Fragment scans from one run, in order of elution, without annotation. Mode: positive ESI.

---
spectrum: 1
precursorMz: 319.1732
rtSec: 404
mass: [286.955, 287.955, 304.966, 305.947]
ab: [100, 14, 17, 3]

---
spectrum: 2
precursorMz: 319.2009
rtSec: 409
mass: [286.968, 287.947, 304.959]
ab: [100, 14, 13]

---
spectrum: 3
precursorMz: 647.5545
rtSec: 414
mass: [500.355, 557.244, 558.302, 575.330, 576.290, 583.321, 585.288, 586.255, 601.325, 602.310, 603.275, 604.266, 605.241, 611.268, 619.308, 620.292, 629.290, 630.262]
ab: [6, 26, 7, 8, 5, 5, 21, 6, 14, 6, 100, 30, 7, 10, 21, 6, 80, 22]

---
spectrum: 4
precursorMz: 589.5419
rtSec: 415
mass: [181.098, 209.050, 210.076, 268.089, 294.117, 321.260, 322.141, 322.850, 323.156, 323.884, 352.824, 381.196, 393.189, 394.188, 405.178, 406.117, 476.169, 571.200]
ab: [10, 25, 6, 13, 10, 3, 100, 4, 21, 3, 2, 36, 78, 11, 3, 2, 4, 6]

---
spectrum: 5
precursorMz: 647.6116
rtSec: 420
mass: [500.236, 501.284, 557.298, 558.356, 575.327, 576.212, 585.241, 586.233, 601.303, 602.268, 603.308, 604.267, 605.246, 611.243, 619.315, 620.337, 629.276, 630.255]
ab: [8, 4, 27, 7, 6, 5, 22, 6, 17, 5, 100, 36, 10, 13, 18, 4, 85, 27]

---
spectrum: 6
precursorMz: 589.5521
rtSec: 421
mass: [181.113, 209.066, 268.069, 294.032, 322.143, 323.208, 340.974, 381.157, 393.175, 394.143, 509.863, 512.018, 526.963, 541.924, 555.983, 569.992, 571.194, 573.263]
ab: [10, 20, 9, 11, 100, 16, 7, 20, 63, 7, 7, 8, 8, 10, 5, 6, 7, 9]

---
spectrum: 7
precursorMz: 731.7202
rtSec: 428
mass: [340.972, 412.142, 414.171, 509.255, 510.188, 625.266, 626.270, 647.315, 669.225, 670.331, 671.295, 672.269, 673.216, 696.071, 699.823, 712.122, 713.236, 714.126]
ab: [5, 10, 11, 11, 5, 100, 6, 90, 7, 9, 100, 30, 11, 6, 6, 14, 13, 5]

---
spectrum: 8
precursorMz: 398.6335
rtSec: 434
mass: [157.088, 159.082, 169.120, 253.127, 304.026, 322.120, 324.195, 327.278, 328.312, 340.111, 342.081, 350.135, 352.026, 364.112, 368.096, 380.116, 382.138, 383.304]
ab: [58, 38, 19, 55, 21, 35, 25, 64, 30, 57, 31, 91, 19, 19, 100, 21, 87, 48]

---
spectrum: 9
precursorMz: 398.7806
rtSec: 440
mass: [199.029, 227.084, 259.115, 307.076, 311.010, 322.192, 323.000, 338.151, 339.080, 340.075, 350.077, 351.102, 364.091, 366.014, 368.097, 370.153, 382.129, 383.313]
ab: [20, 25, 22, 9, 8, 25, 8, 9, 11, 14, 62, 8, 22, 13, 100, 8, 61, 9]

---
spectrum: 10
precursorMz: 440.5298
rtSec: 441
mass: [253.098, 281.089, 290.057, 291.102, 311.049, 321.137, 323.064, 338.103, 339.133, 340.101, 354.084, 355.056, 364.025, 392.046, 394.093, 404.193, 405.097, 422.076]
ab: [9, 11, 75, 10, 18, 50, 14, 100, 20, 14, 28, 10, 12, 17, 13, 11, 41, 25]

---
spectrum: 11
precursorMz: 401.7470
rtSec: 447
mass: [199.118, 227.057, 259.111, 291.083, 304.118, 306.064, 322.121, 324.120, 334.119, 342.136, 350.132, 352.158, 353.114, 366.136, 368.101, 370.138, 382.084, 384.104]
ab: [29, 22, 18, 18, 18, 23, 14, 34, 48, 15, 18, 74, 15, 16, 47, 100, 33, 45]

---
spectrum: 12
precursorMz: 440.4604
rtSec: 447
mass: [290.058, 291.042, 310.952, 321.072, 327.089, 338.089, 339.057, 352.011, 354.113, 364.191, 374.048, 375.166, 392.130, 394.100, 404.091, 405.055, 412.119, 422.132]
ab: [54, 8, 11, 34, 11, 100, 13, 7, 11, 10, 10, 8, 26, 12, 10, 11, 9, 14]

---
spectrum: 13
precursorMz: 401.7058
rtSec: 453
mass: [199.116, 227.081, 236.078, 259.092, 304.087, 306.116, 322.124, 324.142, 334.096, 342.067, 350.082, 352.093, 353.137, 366.102, 368.111, 370.106, 382.144, 384.144]
ab: [78, 88, 21, 52, 21, 24, 23, 34, 58, 24, 23, 60, 22, 22, 96, 100, 56, 42]

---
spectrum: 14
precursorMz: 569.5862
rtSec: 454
mass: [353.192, 354.060, 509.284, 510.247, 511.279]
ab: [14, 3, 100, 26, 6]

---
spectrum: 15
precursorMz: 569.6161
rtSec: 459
mass: [353.172, 354.107, 509.281, 510.243, 511.234]
ab: [14, 2, 100, 31, 7]

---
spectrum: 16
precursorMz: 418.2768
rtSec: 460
mass: [199.123, 227.129, 259.130, 297.071, 322.146, 323.147, 329.074, 340.070, 346.104, 350.095, 351.061, 368.087, 369.097, 382.119, 386.090, 399.749, 400.083, 401.157]
ab: [28, 22, 17, 24, 34, 14, 20, 19, 12, 55, 23, 75, 20, 76, 37, 18, 100, 20]

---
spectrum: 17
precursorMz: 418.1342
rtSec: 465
mass: [199.133, 227.083, 250.060, 259.145, 279.070, 297.065, 322.094, 329.101, 340.110, 350.113, 368.114, 369.110, 382.124, 384.110, 386.093, 399.695, 400.104, 401.101]
ab: [25, 40, 14, 26, 15, 28, 25, 52, 21, 69, 79, 15, 72, 27, 71, 14, 100, 20]

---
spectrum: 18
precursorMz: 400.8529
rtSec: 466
mass: [199.083, 218.003, 227.104, 259.129, 306.114, 322.103, 324.125, 334.084, 340.120, 350.139, 352.095, 366.133, 368.090, 369.099, 370.104, 382.120, 383.110, 384.124]
ab: [35, 11, 46, 24, 16, 23, 29, 22, 19, 54, 90, 26, 97, 13, 60, 63, 20, 100]

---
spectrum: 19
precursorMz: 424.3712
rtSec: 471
mass: [231.004, 256.130, 259.088, 260.057, 274.065, 281.080, 282.050, 322.104, 323.076, 363.187, 376.111, 376.981, 379.025, 381.134, 392.088, 396.093, 406.067, 407.057]
ab: [14, 5, 6, 10, 46, 100, 19, 13, 16, 5, 9, 6, 8, 21, 8, 8, 34, 35]

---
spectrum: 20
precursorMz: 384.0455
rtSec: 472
mass: [218.065, 234.070, 269.093, 273.099, 299.185, 301.094, 306.124, 322.106, 323.118, 324.133, 325.139, 334.066, 335.109, 350.073, 352.097, 353.127, 366.119, 367.104]
ab: [9, 16, 10, 11, 8, 35, 13, 9, 6, 21, 7, 24, 11, 12, 100, 16, 11, 6]

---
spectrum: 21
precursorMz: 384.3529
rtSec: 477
mass: [225.092, 230.058, 234.084, 269.114, 273.082, 291.104, 299.162, 301.110, 306.103, 324.121, 325.128, 334.114, 335.135, 352.087, 353.089, 366.142, 367.099, 370.087]
ab: [4, 8, 13, 9, 6, 4, 11, 29, 10, 23, 5, 14, 4, 100, 17, 7, 4, 5]

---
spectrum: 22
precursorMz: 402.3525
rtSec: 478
mass: [230.022, 291.081, 301.117, 304.081, 309.133, 324.151, 334.161, 335.135, 352.072, 353.102, 366.139, 367.097, 370.116, 371.111, 384.127, 385.126]
ab: [3, 2, 7, 2, 3, 3, 11, 4, 42, 9, 6, 5, 16, 2, 100, 24]

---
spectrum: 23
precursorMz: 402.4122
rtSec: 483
mass: [218.108, 301.123, 306.133, 309.145, 324.176, 325.124, 334.102, 335.091, 341.167, 352.144, 353.141, 354.118, 366.143, 367.105, 370.115, 371.170, 384.120, 385.124]
ab: [4, 7, 4, 3, 6, 3, 15, 5, 3, 47, 10, 3, 8, 3, 30, 5, 100, 21]

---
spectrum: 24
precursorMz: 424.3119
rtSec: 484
mass: [258.967, 259.994, 274.080, 281.058, 282.049, 321.090, 322.020, 323.045, 339.096, 349.047, 351.034, 363.123, 376.102, 381.141, 392.160, 406.150, 407.081, 408.134]
ab: [15, 25, 77, 100, 22, 8, 11, 11, 7, 8, 10, 8, 17, 30, 9, 63, 29, 9]

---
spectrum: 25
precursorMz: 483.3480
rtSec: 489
mass: [165.084, 260.944, 286.962, 288.931, 318.991, 320.007, 320.966, 393.083, 403.077, 404.086, 405.033, 421.021, 422.080, 432.120, 437.008, 450.131, 465.055, 466.081]
ab: [14, 3, 15, 3, 100, 18, 2, 7, 2, 2, 5, 12, 4, 2, 3, 7, 14, 3]

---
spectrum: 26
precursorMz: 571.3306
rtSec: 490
mass: [496.988, 511.014, 512.009, 513.023, 523.962, 528.015, 538.989, 539.981, 540.979, 555.999, 556.971, 557.943]
ab: [2, 30, 13, 3, 2, 3, 19, 8, 10, 100, 41, 7]

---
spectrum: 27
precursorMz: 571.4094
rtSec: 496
mass: [510.990, 512.059, 525.031, 539.030, 539.993, 540.976, 541.977, 555.991, 556.977, 558.009]
ab: [27, 7, 3, 17, 6, 8, 4, 100, 31, 7]

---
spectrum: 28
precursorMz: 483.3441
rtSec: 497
mass: [165.077, 223.017, 272.958, 286.945, 318.995, 320.014, 393.064, 403.035, 405.206, 421.078, 422.087, 424.138, 439.010, 447.109, 450.079, 465.064, 466.065, 474.461]
ab: [17, 13, 23, 15, 100, 22, 11, 7, 6, 20, 6, 6, 13, 10, 11, 37, 16, 9]

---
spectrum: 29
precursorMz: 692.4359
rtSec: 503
mass: [227.104, 301.157, 319.041, 324.081, 356.124, 398.042, 496.018, 508.057, 614.058, 615.077, 624.077, 625.047, 642.075, 643.069, 644.079, 660.064, 661.054, 674.101]
ab: [4, 4, 9, 6, 4, 3, 5, 7, 14, 9, 7, 4, 100, 40, 3, 52, 13, 9]

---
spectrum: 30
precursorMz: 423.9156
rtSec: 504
mass: [255.127, 260.043, 274.081, 281.077, 282.092, 335.154, 364.151, 376.181, 376.971, 379.017, 380.130, 389.101, 392.179, 396.108, 404.176, 405.265, 406.080, 407.168]
ab: [65, 16, 36, 79, 13, 12, 17, 17, 12, 11, 12, 14, 16, 26, 18, 15, 79, 100]

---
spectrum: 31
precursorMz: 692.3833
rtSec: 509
mass: [227.067, 318.992, 324.126, 416.014, 505.184, 507.978, 614.074, 615.097, 624.084, 642.044, 643.056, 656.113, 660.052, 661.126, 672.297, 673.282, 674.099, 675.138]
ab: [5, 10, 9, 6, 5, 6, 10, 7, 6, 100, 37, 6, 39, 11, 7, 16, 13, 5]

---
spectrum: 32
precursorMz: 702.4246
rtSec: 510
mass: [287.011, 288.084, 306.143, 316.114, 317.125, 334.144, 335.143, 352.159, 366.126, 406.209, 624.107, 625.099, 652.080, 653.066, 670.098, 671.078, 684.087, 685.138]
ab: [3, 3, 3, 8, 4, 32, 7, 3, 8, 5, 28, 11, 47, 16, 100, 26, 17, 9]

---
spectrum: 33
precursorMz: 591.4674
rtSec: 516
mass: [214.069, 215.073, 232.080, 233.159, 234.144, 314.234, 332.233, 333.201, 342.224, 360.218, 361.288, 443.112, 445.267, 446.274, 453.176, 573.261, 574.233, 575.233]
ab: [43, 7, 66, 86, 13, 7, 17, 10, 12, 50, 7, 7, 22, 12, 11, 34, 100, 29]

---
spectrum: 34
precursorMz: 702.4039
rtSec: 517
mass: [288.145, 316.099, 318.169, 318.973, 334.164, 335.092, 366.127, 624.110, 625.078, 634.111, 642.098, 652.049, 653.076, 669.094, 670.100, 671.057, 684.063, 685.121]
ab: [8, 12, 5, 8, 23, 7, 8, 47, 21, 8, 12, 74, 35, 5, 100, 28, 30, 10]

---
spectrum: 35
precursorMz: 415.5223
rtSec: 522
mass: [117.046, 119.102, 127.076, 133.001, 134.006, 216.924, 217.214, 246.985, 259.041, 277.050, 279.041, 294.744, 295.021, 296.167, 324.034, 384.080, 397.135, 398.214]
ab: [5, 100, 3, 13, 3, 2, 3, 7, 7, 4, 7, 5, 20, 4, 3, 4, 27, 9]

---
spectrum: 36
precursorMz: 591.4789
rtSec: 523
mass: [214.067, 215.096, 232.083, 233.154, 319.040, 359.200, 360.234, 391.139, 393.147, 394.128, 445.256, 526.975, 554.113, 558.229, 572.201, 573.198, 574.270, 575.198]
ab: [37, 19, 74, 87, 13, 13, 67, 26, 20, 24, 19, 20, 16, 14, 43, 64, 100, 34]

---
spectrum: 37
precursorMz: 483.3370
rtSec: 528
mass: [165.040, 166.084, 287.001, 318.996, 319.987, 320.977, 393.113, 394.039, 405.093, 421.120, 422.055, 465.040, 466.034]
ab: [23, 2, 6, 100, 20, 4, 8, 3, 2, 10, 3, 24, 7]

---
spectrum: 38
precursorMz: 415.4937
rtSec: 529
mass: [119.100, 120.061, 127.048, 133.029, 247.015, 251.101, 266.897, 277.041, 295.035, 350.654, 352.064, 370.093, 372.865, 380.133, 384.080, 392.040, 397.169, 398.112]
ab: [100, 9, 11, 18, 7, 5, 5, 6, 47, 11, 11, 6, 7, 7, 8, 5, 26, 18]

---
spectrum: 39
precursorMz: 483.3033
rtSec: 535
mass: [165.055, 166.111, 286.940, 318.988, 320.024, 368.119, 393.098, 394.150, 395.112, 405.070, 421.079, 422.069, 464.115, 465.057, 466.105]
ab: [24, 2, 4, 100, 18, 5, 17, 3, 3, 3, 13, 5, 2, 27, 9]

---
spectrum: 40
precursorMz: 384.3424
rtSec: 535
mass: [161.059, 190.029, 206.053, 216.097, 217.973, 291.135, 306.105, 307.089, 316.095, 322.060, 324.145, 334.040, 335.125, 352.123, 353.097, 354.086, 366.149, 367.156]
ab: [7, 10, 7, 6, 7, 11, 33, 7, 8, 7, 16, 45, 14, 100, 16, 9, 39, 13]

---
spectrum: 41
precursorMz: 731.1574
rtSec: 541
mass: [365.040, 399.128, 417.187, 419.157, 542.199, 543.183, 544.207, 547.139, 548.125, 560.187, 561.208, 562.177, 569.335, 587.287, 694.349, 712.395, 713.314, 714.329]
ab: [5, 5, 23, 16, 5, 11, 6, 18, 5, 100, 23, 38, 5, 9, 20, 29, 12, 12]

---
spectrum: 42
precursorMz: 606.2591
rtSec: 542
mass: [229.106, 233.165, 247.071, 332.138, 360.194, 366.195, 444.898, 445.206, 446.214, 461.306, 468.155, 495.187, 544.235, 560.241, 573.145, 587.169, 588.228, 589.206]
ab: [12, 55, 67, 10, 40, 11, 17, 37, 16, 16, 15, 17, 72, 27, 31, 30, 100, 37]

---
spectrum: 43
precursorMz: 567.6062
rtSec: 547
mass: [214.107, 215.075, 232.093, 233.134, 265.225, 318.244, 319.254, 336.236, 354.197, 421.265, 422.234, 437.230, 438.235, 456.284, 532.263, 549.341, 550.265, 551.271]
ab: [22, 7, 21, 2, 3, 100, 19, 4, 4, 10, 3, 4, 2, 5, 6, 11, 74, 17]

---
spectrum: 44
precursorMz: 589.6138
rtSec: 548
mass: [280.134, 325.153, 330.255, 357.276, 375.212, 376.175, 421.189, 442.344, 443.319, 444.308, 461.310, 462.277, 544.331, 545.316, 546.385, 571.275, 572.268, 573.245]
ab: [5, 10, 15, 13, 6, 8, 14, 20, 50, 11, 94, 27, 96, 39, 7, 9, 100, 26]

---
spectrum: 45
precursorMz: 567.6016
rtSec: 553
mass: [214.065, 215.087, 232.109, 265.178, 309.251, 318.206, 319.242, 320.193, 336.118, 354.251, 421.255, 422.203, 437.231, 438.147, 532.252, 549.350, 550.254, 551.272]
ab: [27, 7, 17, 5, 3, 100, 25, 3, 4, 5, 13, 3, 4, 4, 4, 8, 76, 25]

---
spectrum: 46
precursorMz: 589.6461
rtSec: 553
mass: [280.048, 325.140, 330.232, 357.191, 375.166, 421.225, 442.341, 443.248, 444.289, 447.355, 461.279, 462.285, 544.283, 545.244, 559.064, 571.255, 572.266, 573.239]
ab: [6, 13, 13, 10, 7, 9, 14, 55, 9, 8, 69, 13, 100, 26, 7, 9, 92, 24]

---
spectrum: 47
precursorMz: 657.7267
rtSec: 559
mass: [232.107, 301.021, 324.074, 398.208, 426.319, 490.132, 511.262, 512.292, 531.244, 606.053, 622.191, 624.100, 625.133, 626.057, 638.248, 639.334, 640.300, 641.337]
ab: [16, 17, 20, 23, 15, 16, 28, 21, 16, 20, 19, 45, 19, 30, 50, 61, 100, 36]

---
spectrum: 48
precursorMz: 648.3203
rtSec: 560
mass: [232.072, 247.097, 372.202, 384.138, 485.250, 505.408, 592.150, 598.184, 611.232, 612.371, 613.350, 615.160, 617.143, 628.261, 629.266, 630.293, 631.327, 632.391]
ab: [6, 10, 7, 5, 7, 7, 8, 8, 7, 5, 5, 5, 8, 8, 80, 100, 52, 9]

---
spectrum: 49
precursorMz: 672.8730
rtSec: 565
mass: [247.103, 283.197, 318.992, 398.243, 426.250, 466.199, 511.313, 517.098, 529.351, 546.212, 614.134, 624.053, 636.224, 642.033, 654.092, 654.385, 655.304, 656.326]
ab: [41, 12, 13, 14, 25, 11, 47, 12, 15, 11, 13, 11, 13, 100, 31, 86, 44, 30]

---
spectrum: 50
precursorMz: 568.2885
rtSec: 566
mass: [215.012, 233.084, 265.164, 318.208, 319.238, 336.013, 336.223, 354.144, 407.201, 420.128, 421.246, 422.277, 439.238, 510.132, 522.282, 538.024, 550.251, 551.269]
ab: [13, 44, 8, 100, 16, 4, 5, 10, 4, 4, 28, 6, 6, 6, 8, 8, 61, 13]

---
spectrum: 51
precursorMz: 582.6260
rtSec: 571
mass: [201.104, 229.083, 247.098, 248.103, 253.118, 265.240, 318.242, 319.217, 336.219, 421.238, 422.233, 439.251, 440.232, 451.239, 536.255, 554.294, 564.274, 565.307]
ab: [7, 9, 53, 6, 3, 6, 100, 20, 8, 34, 9, 45, 10, 4, 10, 6, 41, 8]

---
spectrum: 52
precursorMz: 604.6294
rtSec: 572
mass: [197.058, 330.215, 339.214, 340.109, 341.146, 349.095, 357.229, 376.201, 390.140, 436.147, 443.271, 444.292, 461.281, 462.266, 463.239, 558.240, 586.242, 587.262]
ab: [3, 7, 3, 13, 2, 2, 5, 5, 3, 6, 12, 4, 100, 31, 3, 3, 6, 3]

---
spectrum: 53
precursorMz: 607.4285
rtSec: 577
mass: [197.078, 229.044, 247.056, 265.062, 271.174, 283.119, 289.201, 301.041, 467.326, 468.199, 485.263, 503.268, 535.260, 553.291, 554.333, 559.263, 571.301, 589.248]
ab: [39, 23, 36, 27, 17, 22, 55, 100, 41, 19, 76, 21, 40, 46, 26, 21, 46, 70]

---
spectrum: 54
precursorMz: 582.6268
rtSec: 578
mass: [201.079, 229.080, 247.084, 248.111, 254.085, 265.193, 318.216, 319.219, 354.260, 421.227, 422.234, 439.204, 439.364, 440.154, 536.289, 554.215, 564.300, 565.246]
ab: [10, 8, 74, 12, 5, 6, 100, 13, 6, 40, 10, 37, 6, 8, 11, 6, 47, 7]

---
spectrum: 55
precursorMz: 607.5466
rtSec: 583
mass: [197.038, 229.083, 246.988, 265.092, 271.213, 289.221, 301.076, 467.302, 485.266, 493.202, 503.208, 521.230, 535.273, 536.365, 553.291, 554.343, 571.288, 589.191]
ab: [73, 38, 46, 47, 22, 70, 100, 80, 80, 34, 46, 52, 68, 23, 92, 23, 96, 99]

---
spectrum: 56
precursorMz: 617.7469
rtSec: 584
mass: [232.116, 261.240, 311.123, 317.264, 377.132, 386.261, 388.219, 451.219, 453.284, 471.317, 489.265, 529.227, 572.330, 598.138, 599.317, 600.189, 601.230, 602.293]
ab: [30, 45, 12, 18, 9, 15, 21, 10, 22, 13, 15, 11, 9, 14, 30, 100, 73, 31]

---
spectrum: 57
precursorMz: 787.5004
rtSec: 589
mass: [227.108, 259.086, 334.107, 366.152, 368.122, 384.156, 443.182, 475.217, 493.197, 643.133, 644.198, 719.273, 737.226, 751.319, 752.230, 767.289, 768.317, 769.305]
ab: [24, 23, 47, 100, 39, 23, 25, 46, 23, 27, 51, 44, 31, 73, 42, 54, 35, 42]

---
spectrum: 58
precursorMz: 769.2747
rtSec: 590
mass: [352.151, 354.226, 366.146, 368.177, 384.170, 386.176, 475.205, 644.180, 668.366, 669.296, 687.245, 696.338, 705.236, 719.267, 735.262, 737.267, 738.271, 751.272]
ab: [28, 30, 30, 31, 64, 33, 39, 30, 90, 40, 35, 40, 51, 67, 27, 56, 31, 100]

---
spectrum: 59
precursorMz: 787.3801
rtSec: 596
mass: [259.130, 334.107, 366.147, 368.188, 384.141, 475.170, 491.138, 493.149, 644.101, 687.241, 719.183, 735.232, 737.257, 751.301, 753.308, 767.247, 768.297, 769.212]
ab: [21, 25, 50, 48, 33, 32, 38, 17, 18, 26, 66, 19, 18, 98, 19, 100, 18, 36]

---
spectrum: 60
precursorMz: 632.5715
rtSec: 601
mass: [229.038, 232.097, 247.081, 261.206, 275.232, 298.062, 317.208, 335.320, 386.194, 471.257, 473.294, 478.314, 479.242, 485.255, 586.293, 614.270, 615.312, 616.314]
ab: [12, 19, 82, 74, 50, 17, 30, 17, 29, 53, 18, 24, 14, 20, 16, 100, 52, 37]

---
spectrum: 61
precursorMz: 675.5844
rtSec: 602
mass: [232.078, 418.303, 529.216, 531.323, 549.262, 591.200, 610.256, 611.279, 630.353, 631.299, 639.295, 640.308, 641.562, 642.050, 656.389, 657.339, 658.359, 659.379]
ab: [4, 3, 2, 5, 2, 2, 9, 4, 3, 5, 9, 6, 4, 7, 4, 100, 41, 34]

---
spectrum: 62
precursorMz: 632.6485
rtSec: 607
mass: [232.083, 247.081, 261.232, 275.145, 335.129, 386.187, 400.294, 466.126, 471.359, 472.392, 473.279, 478.297, 586.263, 600.192, 613.294, 614.280, 615.359, 616.342]
ab: [30, 38, 34, 12, 13, 15, 14, 12, 19, 15, 13, 17, 12, 20, 24, 100, 27, 21]

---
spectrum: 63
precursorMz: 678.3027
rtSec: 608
mass: [336.113, 338.114, 350.139, 352.157, 354.165, 356.177, 451.162, 465.221, 551.254, 565.218, 578.247, 620.283, 621.255, 658.373, 659.320, 660.310, 661.333, 662.378]
ab: [8, 17, 9, 12, 13, 8, 8, 11, 10, 45, 12, 62, 11, 39, 32, 100, 38, 8]

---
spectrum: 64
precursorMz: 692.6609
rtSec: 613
mass: [336.144, 350.068, 352.149, 354.204, 366.163, 465.239, 479.274, 563.321, 565.246, 579.288, 580.201, 581.200, 592.309, 593.285, 673.312, 674.375, 675.425, 676.316]
ab: [72, 19, 54, 30, 50, 26, 34, 19, 70, 100, 18, 33, 60, 22, 23, 28, 20, 18]

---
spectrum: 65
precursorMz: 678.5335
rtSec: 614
mass: [336.146, 352.164, 493.205, 507.301, 551.234, 563.263, 565.255, 567.197, 606.286, 620.283, 621.270, 622.242, 634.296, 658.391, 659.388, 660.298, 661.272, 662.281]
ab: [4, 5, 4, 4, 6, 4, 17, 4, 12, 85, 21, 5, 10, 47, 25, 100, 40, 5]

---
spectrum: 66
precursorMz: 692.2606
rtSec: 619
mass: [247.106, 350.179, 352.181, 368.149, 465.289, 479.184, 518.390, 529.347, 563.368, 565.205, 579.189, 581.198, 592.292, 654.263, 672.367, 673.333, 674.354, 675.370]
ab: [9, 7, 3, 5, 4, 4, 4, 5, 3, 8, 5, 4, 5, 3, 100, 39, 15, 5]

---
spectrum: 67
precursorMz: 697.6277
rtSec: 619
mass: [510.274, 550.315, 551.350, 552.338, 553.327, 569.279, 570.329, 571.335, 582.284, 652.311, 653.274, 654.334, 669.400, 679.323, 680.356, 681.184, 681.374, 682.349]
ab: [12, 14, 42, 17, 31, 60, 23, 43, 17, 100, 37, 48, 22, 34, 83, 12, 16, 13]

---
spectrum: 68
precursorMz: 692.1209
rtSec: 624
mass: [247.057, 336.132, 350.120, 352.120, 354.170, 368.167, 465.249, 479.241, 565.249, 566.212, 579.286, 592.278, 634.293, 646.378, 672.354, 673.342, 674.355, 675.304]
ab: [11, 16, 13, 32, 15, 11, 15, 14, 49, 14, 42, 20, 28, 16, 100, 40, 54, 18]

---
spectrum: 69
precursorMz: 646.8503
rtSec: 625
mass: [247.071, 275.210, 298.049, 331.233, 354.257, 372.334, 400.271, 401.318, 467.279, 485.343, 486.184, 487.291, 492.233, 543.289, 600.238, 628.287, 629.297, 630.351]
ab: [85, 61, 21, 16, 17, 30, 37, 24, 21, 56, 17, 18, 26, 14, 25, 100, 25, 38]

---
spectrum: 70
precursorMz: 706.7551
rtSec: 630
mass: [232.112, 336.154, 350.172, 351.058, 352.178, 354.220, 366.183, 368.163, 379.215, 479.238, 480.175, 563.259, 577.321, 579.253, 580.263, 593.277, 606.268, 607.293]
ab: [16, 17, 69, 12, 24, 17, 17, 40, 12, 69, 17, 23, 35, 68, 23, 17, 100, 38]

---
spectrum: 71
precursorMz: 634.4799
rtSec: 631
mass: [196.158, 218.057, 236.087, 308.114, 309.131, 336.138, 337.133, 354.153, 421.220, 422.187, 449.254, 450.271, 467.235, 521.250, 522.231, 523.244, 549.250, 550.217]
ab: [3, 7, 2, 32, 6, 89, 16, 6, 41, 10, 17, 3, 3, 100, 25, 3, 57, 13]

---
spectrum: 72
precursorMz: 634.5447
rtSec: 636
mass: [218.078, 219.054, 308.131, 309.149, 326.127, 336.150, 337.148, 354.176, 421.200, 422.189, 449.237, 450.241, 507.206, 521.219, 522.241, 523.273, 549.222, 550.204]
ab: [9, 2, 37, 5, 3, 51, 9, 7, 26, 4, 13, 3, 4, 100, 18, 3, 27, 6]

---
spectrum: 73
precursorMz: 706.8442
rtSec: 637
mass: [232.148, 336.149, 350.159, 351.155, 352.104, 366.159, 368.115, 479.216, 493.236, 563.252, 579.243, 580.255, 581.286, 593.300, 594.209, 606.313, 650.236, 690.292]
ab: [21, 33, 94, 19, 40, 58, 26, 32, 27, 37, 100, 25, 33, 84, 28, 36, 19, 18]

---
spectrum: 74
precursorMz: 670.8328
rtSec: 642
mass: [196.136, 210.101, 211.158, 228.115, 275.234, 357.322, 443.239, 455.267, 543.264, 544.231, 570.274, 598.218, 598.361, 612.238, 626.327, 652.302, 653.341, 654.378]
ab: [6, 24, 4, 12, 7, 4, 13, 5, 29, 8, 6, 11, 4, 26, 5, 100, 36, 5]

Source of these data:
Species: Fungi
Mass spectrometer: amaZon X
Preparation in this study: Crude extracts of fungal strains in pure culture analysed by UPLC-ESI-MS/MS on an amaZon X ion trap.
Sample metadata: method: UPLC-ESI-MS/MS, amaZon X; setting: root endosphere isolate; material: crude extract of pure fungal culture
Project: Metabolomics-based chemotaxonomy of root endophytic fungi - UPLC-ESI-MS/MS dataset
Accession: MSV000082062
